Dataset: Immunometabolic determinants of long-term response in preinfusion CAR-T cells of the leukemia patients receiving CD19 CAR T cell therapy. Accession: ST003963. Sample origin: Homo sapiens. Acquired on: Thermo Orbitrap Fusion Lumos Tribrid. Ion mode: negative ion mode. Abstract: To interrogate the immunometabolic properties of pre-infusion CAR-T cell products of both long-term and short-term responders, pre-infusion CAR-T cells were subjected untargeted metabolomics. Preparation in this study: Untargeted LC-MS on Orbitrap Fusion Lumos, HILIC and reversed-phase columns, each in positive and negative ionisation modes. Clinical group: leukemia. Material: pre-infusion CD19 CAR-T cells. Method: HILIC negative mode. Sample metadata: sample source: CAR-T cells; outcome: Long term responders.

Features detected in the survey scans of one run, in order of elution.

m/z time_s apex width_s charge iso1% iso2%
174.9546 14 4.5e4 37 - - -
194.9890 14 2.7e4 41 - - -
92.9749 15 3.0e5 31 - - -
113.9943 15 1.3e5 4 - - -
86.0077 15 7.1e4 42 - - -
123.0088 15 6.3e4 28 - - -
131.0714 15 6.0e4 53 - - -
155.8658 15 6.0e4 42 - - -
151.0402 15 5.9e4 36 - - -
103.0401 15 1.1e5 53 - - -
113.0608 15 5.6e4 53 - - -
157.0256 15 3.9e4 28 - - -
139.0401 15 3.6e4 45 - - -
264.9502 15 2.8e4 37 - - -
154.0510 15 2.7e4 14 - - -
202.0544 16 1.2e5 4 - - -
143.9914 16 1.1e5 46 - - -
112.9905 16 7.4e4 3 - - -
85.0071 16 6.7e4 4 - - -
173.0819 16 4.1e4 51 - - -
85.0070 16 3.9e4 11 - - -
125.0357 16 3.6e4 39 - - -
187.0610 16 3.2e4 41 - - -
255.1968 16 3.0e4 16 - - -
184.9380 16 2.2e5 44 - - -
119.9470 16 1.2e5 45 - - -
316.9821 16 5.5e4 37 - - -
203.9728 16 4.3e4 52 - - -
198.9908 16 3.3e4 34 - - -
137.0357 17 7.2e4 53 - - -
215.9598 17 5.7e4 22 - - -
120.0166 17 4.9e4 53 - - -
323.9610 17 4.8e4 51 - - -
168.0303 17 4.5e4 53 - - -
112.0405 17 4.5e4 52 - - -
201.9865 17 3.5e4 26 - - -
138.9875 17 4.0e4 49 - - -
113.9943 18 1.3e5 3 - - -
153.8686 18 9.0e4 43 - - -
156.0014 18 6.3e4 53 - - -
275.0358 18 3.7e4 46 - - -
124.9840 18 3.0e4 39 - - -
165.0556 18 2.7e4 23 - - -
103.0149 18 1.3e5 7 - - -
202.0394 18 3.3e4 5 - - -
202.1307 18 2.9e4 4 - - -
202.0581 19 1.4e5 5 - - -
112.9819 19 5.2e4 7 - - -
124.0405 19 3.2e4 53 - - -
168.9995 19 3.7e4 26 - - -
127.0036 19 3.6e4 3 - - -
94.9720 20 1.3e5 53 - - -
202.4726 20 7.8e4 5 - - -
215.8767 20 6.7e4 26 - - -
187.0979 20 3.7e4 52 - - -
261.8922 20 3.5e4 16 - - -
317.8304 20 3.5e4 29 - - -
159.1026 20 3.0e4 51 - - -
112.9894 21 1.4e5 3 - - -
186.0775 21 3.3e4 52 - - -
187.8612 21 6.9e4 36 - - -
85.0063 21 5.6e4 7 - - -
162.8391 21 3.1e4 25 - - -
167.0712 21 2.7e4 5 - - -
177.9032 22 8.7e4 32 - - -
255.8220 22 1.4e5 45 - - -
202.0454 22 5.1e4 3 - - -
156.9986 22 4.8e4 52 - - -
288.0183 22 4.4e4 32 - - -
192.0235 22 2.9e4 8 - - -
109.9421 23 2.5e5 58 - - -
213.8796 23 1.4e5 35 - - -
287.9791 23 9.6e4 4 - - -
138.9408 23 9.0e4 44 - - -
315.8334 23 5.1e4 22 - - -
263.9398 23 2.8e5 52 - - -
268.9421 23 9.2e4 27 - - -
219.8456 23 3.1e4 23 - - -
139.9381 24 2.6e5 23 - - -
113.9943 24 1.5e5 8 - - -
125.9000 24 1.3e5 58 - - -
162.0421 24 3.6e4 33 - - -
201.6858 24 1.0e5 5 - - -
116.0100 24 6.2e4 23 - - -
259.8161 24 5.5e4 27 - - -
199.0983 24 4.9e4 53 - - -
127.0036 24 3.7e4 6 - - -
130.0592 24 3.4e4 51 - - -
164.9513 24 3.1e4 36 - - -
129.9895 24 2.8e4 27 - - -
241.8985 24 2.6e4 12 - - -
232.9753 25 2.0e5 36 - - -
257.8190 25 1.4e5 33 - - -
214.8797 25 8.8e4 35 - - -
83.0502 25 3.8e4 25 - - -
305.9867 25 3.1e4 41 - - -
398.1236 25 2.7e4 31 - - -
263.9496 25 2.4e5 52 - - -
162.9560 25 7.0e4 43 - - -
98.9491 25 5.7e4 35 - - -
135.9499 25 5.2e4 18 - - -
160.8420 25 3.0e4 39 - - -
116.9339 26 2.6e5 6 - - -
112.9889 26 1.3e5 5 - - -
288.0090 26 9.4e4 15 - - -
85.0067 26 5.5e4 5 - - -
97.0407 26 4.1e4 52 - - -
189.8580 26 4.9e4 31 - - -
158.8711 26 4.0e4 48 - - -
202.1151 26 3.4e4 7 - - -
135.9405 26 2.9e4 7 - - -
103.0149 27 1.0e5 5 - - -
202.4759 27 9.2e4 7 - - -
177.9132 27 3.8e4 27 - - -
89.8136 27 3.1e4 4 - - -
121.0139 28 2.9e4 33 - - -
222.1576 28 2.6e4 10 - - -
116.0099 29 6.8e4 4 - - -
372.9719 29 5.7e4 34 - - -
214.1444 29 4.1e4 35 - - -
141.9376 29 7.3e4 53 - - -
195.8757 29 3.1e4 32 - - -
112.9819 30 5.7e4 6 - - -
121.9441 30 4.6e4 44 - - -
112.9895 30 1.2e5 4 - - -
202.4732 30 8.7e4 8 - - -
158.9447 30 6.7e4 4 - - -
136.9912 30 6.7e4 53 - - -
85.0066 30 5.0e4 10 - - -
116.0099 31 7.1e4 5 - - -
145.0870 31 3.6e4 50 - - -
144.0454 31 3.1e4 32 - - -
85.0072 31 2.9e4 8 - - -
158.9315 31 4.7e4 7 - - -
111.9375 32 1.0e5 47 - - -
432.9536 32 4.2e4 51 - - -
123.9021 32 2.8e5 25 - - -
118.9269 32 2.1e5 5 - - -
186.9335 32 9.8e4 44 - - -
138.9439 32 6.8e4 44 - - -
244.9758 32 5.5e4 50 - - -
201.0772 32 3.9e4 53 - - -
156.9909 32 2.9e4 48 - - -
291.1997 32 2.8e4 27 - - -
135.9390 33 3.0e4 8 - - -
97.0659 34 3.4e4 46 - - -
201.6834 34 1.1e5 2 - - -
202.0375 34 5.7e4 8 - - -
112.9899 35 1.2e5 12 - - -
116.9340 36 2.5e5 6 - - -
118.9269 36 2.0e5 4 - - -
200.9121 36 3.1e4 39 - - -
172.1060 36 2.6e4 16 - - -
243.1598 37 3.7e4 27 - - -
130.0510 37 2.9e4 46 - - -
214.8589 37 2.9e4 8 - - -
139.9381 37 2.7e5 15 - - -
202.0544 37 1.1e5 7 - - -
201.6852 37 1.1e5 3 - - -
74.7370 37 5.7e4 3 - - -
280.9523 38 2.7e5 6 - - -
105.9605 38 1.4e5 3 - - -
74.7356 38 6.2e4 3 - - -
127.0036 38 2.9e4 12 - - -
202.0485 38 6.7e4 9 - - -
85.9996 38 6.1e4 39 - - -
116.9238 38 4.5e4 11 - - -
89.8136 38 3.7e4 12 - - -
278.9871 38 3.3e4 52 - - -
253.0830 39 1.1e5 3 - - -
136.9422 39 5.6e4 47 - - -
161.0456 39 4.0e4 51 - - -
210.9995 39 5.3e4 41 - - -
356.1714 39 2.7e4 37 - - -
92.9749 40 2.5e5 13 - - -
165.0193 40 1.6e5 61 - - -
211.0978 40 2.9e4 22 - - -
197.9636 40 2.8e4 35 - - -
116.9724 41 4.2e4 46 - - -
193.8804 41 3.9e4 43 - - -
133.0507 41 3.4e4 51 - - -
271.2275 41 2.9e4 30 - - -
94.0047 41 6.2e4 18 - - -
136.0404 41 3.9e4 8 - - -
118.9269 42 1.8e5 3 - - -
113.9943 42 1.3e5 6 - - -
202.0454 42 7.8e4 4 - - -
441.2031 42 6.6e4 2 - - -
116.0099 42 6.7e4 9 - - -
229.1440 42 2.7e4 21 - - -
158.9467 43 8.6e4 21 - - -
171.0776 43 4.5e4 53 - - -
169.0658 43 8.1e4 3 - - -
112.9899 43 7.4e4 13 - - -
287.0032 43 6.6e4 53 - - -
158.9466 43 5.0e4 15 - - -
435.9577 44 3.1e5 2 - - -
139.9381 44 2.6e5 6 - - -
180.0339 44 2.7e4 45 - - -
202.1297 44 2.7e4 10 - - -
101.0244 45 3.0e5 8 - - -
116.0099 45 7.0e4 13 - - -
112.9917 45 5.9e4 5 - - -
116.9305 45 5.3e4 6 - - -
94.9807 46 2.9e5 4 - - -
202.0995 46 2.0e5 4 - - -
199.1346 46 5.6e4 53 - - -
89.8136 46 4.6e4 8 - - -
506.2041 46 4.3e4 2 - - -
349.2415 46 3.8e4 2 - - -
298.9627 46 3.6e4 4 - - -
120.0383 46 3.0e4 49 - - -
321.2104 46 1.2e5 3 - - -
307.1947 46 5.2e4 3 - - -
381.2469 46 3.3e4 3 - - -
202.0563 47 2.4e5 3 - - -
127.8974 47 4.4e4 53 - - -
367.2309 47 3.3e4 9 - - -
323.1897 48 1.2e5 3 - - -
294.1808 48 1.1e5 4 - - -
337.2053 48 1.1e5 3 - - -
465.3044 48 2.3e5 4 1 30 -
168.9894 48 1.3e5 3 - - -
195.8110 48 7.1e4 8 - - -
212.9787 48 5.6e4 3 - - -
201.9865 48 3.3e4 10 - - -
112.9904 49 8.2e4 7 - - -
199.8059 49 3.5e4 8 - - -
671.2683 50 7.8e4 5 1 33 -
213.1494 50 6.1e4 53 - - -
717.2744 50 3.2e4 5 2 109 -
144.0667 50 2.8e4 37 - - -
485.0686 51 1.9e5 3 1 21 -
400.1217 51 1.6e5 5 2 42 -
698.2875 51 9.0e4 6 1 37 -
197.8083 51 8.7e4 8 - - -
474.9642 51 5.0e4 52 - - -
222.0764 51 3.0e4 7 - - -
72.9931 51 2.8e5 5 - - -
459.3273 51 5.7e4 6 - - -
149.9447 51 5.6e4 53 - - -
339.2321 51 3.5e4 2 - - -
160.8684 51 3.4e4 49 - - -
142.0411 51 3.3e4 48 - - -
640.1498 51 2.8e4 2 - - -
241.1442 51 2.7e4 12 - - -
127.0037 51 2.7e4 13 - - -
149.0095 52 6.1e4 4 - - -
637.1742 52 6.1e4 3 - - -
443.2476 52 6.1e4 2 - - -
242.1034 52 4.2e4 20 - - -
288.9756 52 3.8e4 13 - - -
273.1345 52 3.0e4 6 - - -
166.0406 52 2.9e4 5 - - -
181.0253 52 2.8e4 4 - - -
289.9922 52 2.7e5 261 - - -
227.9731 52 1.3e5 53 - - -
215.0145 52 1.2e5 44 - - -
288.0130 52 1.1e5 53 - - -
245.9836 52 9.3e4 53 - - -
265.0747 52 9.2e4 50 - - -
138.9409 52 7.7e4 4 - - -
267.0904 52 7.0e4 50 - - -
311.9746 52 6.3e4 2 - - -
225.0074 52 5.9e4 3 - - -
178.8806 52 5.2e4 5 - - -
208.9838 52 4.3e4 16 - - -
288.0183 52 4.3e4 14 - - -
655.4219 52 4.1e4 3 - - -
268.9631 52 4.0e4 51 - - -
162.9826 52 3.5e4 6 - - -
297.0470 53 2.0e5 5 - - -
91.0221 53 1.9e5 3 - - -
341.9659 53 1.2e5 9 - - -
373.0449 53 9.6e4 2 - - -
93.0013 53 7.0e4 3 - - -
329.0468 53 6.8e4 2 - - -
653.1699 53 5.3e4 2 - - -
251.1482 53 5.3e4 9 - - -
235.1209 53 4.3e4 7 - - -
154.0986 53 4.1e4 5 - - -
227.1282 53 3.8e4 10 - - -
293.0028 53 3.5e4 52 - - -
194.9890 53 2.9e4 8 - - -
302.0548 53 2.8e4 46 - - -
369.0509 53 2.7e5 3 1 18 -
136.8917 53 1.9e5 3 - - -
216.8537 53 7.9e4 3 - - -
211.1339 53 6.3e4 3 - - -
135.8947 53 6.3e4 3 - - -
112.9811 53 5.7e4 16 - - -
191.1077 53 5.0e4 53 - - -
196.0253 53 4.7e4 53 - - -
241.1079 53 4.5e4 6 - - -
222.1575 53 3.9e4 11 - - -
217.0117 54 4.7e4 33 - - -
183.1027 54 4.4e4 51 - - -
299.0260 54 4.1e4 5 - - -
126.0560 54 3.6e4 20 - - -
71.9997 54 3.0e4 53 - - -
100.9461 55 3.0e5 6 - - -
240.0592 55 2.5e5 3 - - -
224.0279 55 2.3e5 2 - - -
241.0563 55 2.2e5 2 - - -
225.0251 55 1.9e5 2 - - -
425.1094 55 1.2e5 2 - - -
89.8134 55 6.0e4 5 - - -
353.2156 55 3.1e5 5 - - -
391.3585 55 2.8e5 4 - - -
457.2265 55 2.5e5 3 - - -
363.3275 55 2.5e5 2 - - -
154.9474 55 2.4e5 8 - - -
337.3116 55 2.3e5 4 - - -
187.0075 55 1.9e5 6 - - -
367.3578 55 1.6e5 5 - - -
261.1260 56 2.6e5 5 - - -
333.2799 56 2.2e5 3 - - -
311.2961 56 2.2e5 4 - - -
498.2299 56 1.5e5 5 - - -
81.2975 56 1.5e5 4 - - -
81.2961 56 1.5e5 4 - - -
147.9466 56 1.4e5 57 - - -
400.3063 56 1.3e5 5 - - -
81.9721 56 1.3e5 6 - - -
407.1870 56 1.1e5 5 - - -
80.9743 56 2.5e5 6 - - -
182.0090 56 6.2e4 7 - - -
307.2642 57 2.7e5 4 - - -
197.0277 57 2.0e5 4 - - -
309.2798 57 1.8e5 5 - - -
148.9066 57 1.4e5 20 - - -
304.0654 57 1.2e5 5 - - -
79.9572 57 9.2e4 2 - - -
195.0450 57 3.0e5 61 - - -
289.9989 57 2.9e5 258 - - -
205.2080 57 2.7e5 3 - - -
431.3015 57 2.5e5 3 - - -
199.0214 57 2.5e5 4 - - -
385.0462 57 2.4e5 3 - - -
77.7921 57 2.1e5 4 - - -
246.1126 57 2.1e5 3 - - -
367.2432 57 2.0e5 5 - - -
260.6305 57 2.0e5 5 - - -
199.0081 57 1.9e5 5 - - -
77.7935 57 1.9e5 4 - - -
74.2895 57 1.3e5 2 - - -
74.2883 57 1.2e5 2 - - -
113.9944 57 1.1e5 4 - - -
118.0047 57 8.9e4 6 - - -
166.9938 57 8.7e4 13 - - -
160.9374 58 1.9e5 6 - - -
301.2175 58 1.6e5 3 - - -
116.9305 58 1.2e5 4 - - -
184.9383 58 1.1e5 6 - - -
372.2754 58 1.1e5 4 - - -
236.0965 59 1.0e5 2 - - -
118.9269 59 3.1e5 6 - - -
288.0765 59 2.9e5 2 - - -
291.1998 59 2.5e5 3 - - -
275.1684 59 1.8e5 2 - - -
162.9029 59 1.3e5 5 - - -
388.0203 59 1.3e5 2 - - -
227.2014 59 1.1e5 4 - - -
225.0617 59 1.1e5 2 - - -
215.9591 59 6.6e4 4 - - -
167.0366 59 4.5e4 9 - - -
429.1948 60 2.8e5 6 - - -
341.1790 60 1.1e5 3 - - -
126.0197 60 9.4e4 17 - - -
164.9000 60 9.2e4 2 - - -
145.9600 60 8.5e4 3 - - -
202.0550 60 3.1e5 4 - - -
135.0449 60 2.6e5 2 - - -
295.2277 60 1.2e5 3 - - -
196.0254 60 9.6e4 4 - - -
255.1967 60 9.1e4 3 - - -
195.1390 60 7.3e4 4 - - -
161.9136 60 6.9e4 2 - - -
243.1600 61 2.9e5 2 - - -
213.1493 61 2.8e5 2 - - -
220.1468 61 2.7e5 2 - - -
309.1711 61 2.7e5 3 - - -
98.0247 61 2.5e5 19 - - -
160.9374 61 2.5e5 2 - - -
144.0455 61 2.4e5 2 - - -
433.3168 61 2.1e5 4 - - -
199.1348 61 2.0e5 3 - - -
185.1183 61 1.8e5 7 - - -
224.0279 61 1.8e5 2 - - -
313.2383 61 1.8e5 3 - - -
241.0390 61 1.7e5 2 - - -
271.1916 61 1.5e5 2 - - -
225.0252 61 1.4e5 2 - - -
211.1339 61 1.3e5 3 - - -
151.0401 61 1.2e5 4 - - -
356.1714 61 1.2e5 2 - - -
253.1444 61 1.1e5 3 - - -
355.1680 61 1.1e5 3 - - -
241.1443 61 1.0e5 3 - - -
405.2859 61 9.2e4 2 - - -
